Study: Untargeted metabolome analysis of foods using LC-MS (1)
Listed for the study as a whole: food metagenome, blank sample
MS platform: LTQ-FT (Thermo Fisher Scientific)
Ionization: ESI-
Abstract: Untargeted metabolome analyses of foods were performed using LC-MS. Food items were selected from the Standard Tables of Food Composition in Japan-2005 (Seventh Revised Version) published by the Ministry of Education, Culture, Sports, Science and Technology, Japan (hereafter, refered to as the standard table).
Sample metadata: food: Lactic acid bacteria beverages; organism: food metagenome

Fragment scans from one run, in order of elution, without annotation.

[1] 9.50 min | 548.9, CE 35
S (over 50%)	434.9
M (10 to 50%)	305.0 / 420.0 / 421.0 / 435.9 / 437.0
W (up to 10%)	174.9 / 289.0 / 290.0 / 291.0 / 306.0 / 307.0 / 418.9

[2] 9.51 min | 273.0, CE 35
S (over 50%)	158.9
M (10 to 50%)	229.0
W (up to 10%)	114.9 / 199.0

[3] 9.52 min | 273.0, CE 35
S (over 50%)	158.9
M (10 to 50%)	228.9
W (up to 10%)	114.9

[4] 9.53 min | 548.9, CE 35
S (over 50%)	434.9
M (10 to 50%)	305.0 / 419.9 / 420.9 / 435.9 / 436.9
W (up to 10%)	175.0 / 289.0 / 290.0 / 291.1 / 306.0 / 307.0 / 418.9

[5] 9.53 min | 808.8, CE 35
S (over 50%)	694.7
M (10 to 50%)	564.8 / 678.8 / 695.8
W (up to 10%)	305.0 / 434.9 / 548.9 / 679.7

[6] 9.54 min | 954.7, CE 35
S (over 50%)	824.7
M (10 to 50%)	694.8
W (up to 10%)	564.9

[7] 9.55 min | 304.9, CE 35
S (over 50%)	174.9
W (up to 10%)	130.9 / 260.9

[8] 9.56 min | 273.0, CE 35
S (over 50%)	158.9
M (10 to 50%)	228.9
W (up to 10%)	114.9 / 198.9

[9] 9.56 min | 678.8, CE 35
S (over 50%)	564.9
M (10 to 50%)	418.9 / 434.9 / 548.8
W (up to 10%)	305.0 / 420.0 / 549.9 / 565.8

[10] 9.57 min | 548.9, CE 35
S (over 50%)	434.9
M (10 to 50%)	305.0 / 420.0 / 420.9 / 435.9 / 436.8
W (up to 10%)	174.9 / 289.1 / 290.0 / 291.0 / 306.1 / 307.1 / 419.1

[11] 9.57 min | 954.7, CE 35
S (over 50%)	824.7
M (10 to 50%)	694.8
W (up to 10%)	564.9

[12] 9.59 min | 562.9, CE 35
S (over 50%)	434.9
M (10 to 50%)	304.9
W (up to 10%)	174.9

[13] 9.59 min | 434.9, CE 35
S (over 50%)	305.0

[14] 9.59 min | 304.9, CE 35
S (over 50%)	174.9
W (up to 10%)	130.9 / 261.0

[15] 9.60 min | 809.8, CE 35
S (over 50%)	694.8
M (10 to 50%)	564.9 / 678.8 / 695.8
W (up to 10%)	304.9 / 434.9 / 548.8 / 549.9 / 679.8

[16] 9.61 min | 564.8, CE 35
S (over 50%)	434.9
M (10 to 50%)	305.0
W (up to 10%)	175.0

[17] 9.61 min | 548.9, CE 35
S (over 50%)	434.8
M (10 to 50%)	305.0 / 418.9
W (up to 10%)	289.1

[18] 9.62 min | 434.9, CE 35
S (over 50%)	304.9

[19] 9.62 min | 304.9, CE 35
S (over 50%)	174.9
W (up to 10%)	131.0 / 260.9

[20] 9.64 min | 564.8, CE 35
S (over 50%)	434.9
M (10 to 50%)	305.0
W (up to 10%)	175.0

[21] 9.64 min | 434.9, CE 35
S (over 50%)	304.9
W (up to 10%)	174.9

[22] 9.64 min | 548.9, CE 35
S (over 50%)	434.9
M (10 to 50%)	304.9 / 419.0
W (up to 10%)	289.1

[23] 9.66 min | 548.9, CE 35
S (over 50%)	434.9
M (10 to 50%)	305.0 / 418.9
W (up to 10%)	289.0

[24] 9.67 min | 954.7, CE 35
S (over 50%)	824.7
M (10 to 50%)	694.8
W (up to 10%)	564.9

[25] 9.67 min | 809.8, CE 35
S (over 50%)	694.7
M (10 to 50%)	564.9 / 678.8 / 695.8
W (up to 10%)	305.1 / 434.9 / 548.9 / 549.9 / 679.9

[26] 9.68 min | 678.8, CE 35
S (over 50%)	564.8
M (10 to 50%)	434.9 / 550.1 / 551.0 / 565.9 / 566.9
W (up to 10%)	305.0 / 418.9 / 420.1 / 420.9 / 436.1 / 436.9 / 548.9

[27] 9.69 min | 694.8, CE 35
S (over 50%)	564.8
M (10 to 50%)	304.9 / 434.9

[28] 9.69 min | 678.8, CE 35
S (over 50%)	564.8
M (10 to 50%)	418.9 / 434.9 / 548.9
W (up to 10%)	289.0 / 305.0

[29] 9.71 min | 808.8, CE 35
S (over 50%)	694.8 / 695.8
M (10 to 50%)	564.8 / 679.1 / 679.8 / 680.8 / 696.8
W (up to 10%)	304.9 / 434.9 / 435.8 / 549.9 / 550.8 / 565.9 / 566.9

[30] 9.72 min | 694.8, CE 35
S (over 50%)	564.8
M (10 to 50%)	305.0 / 435.0
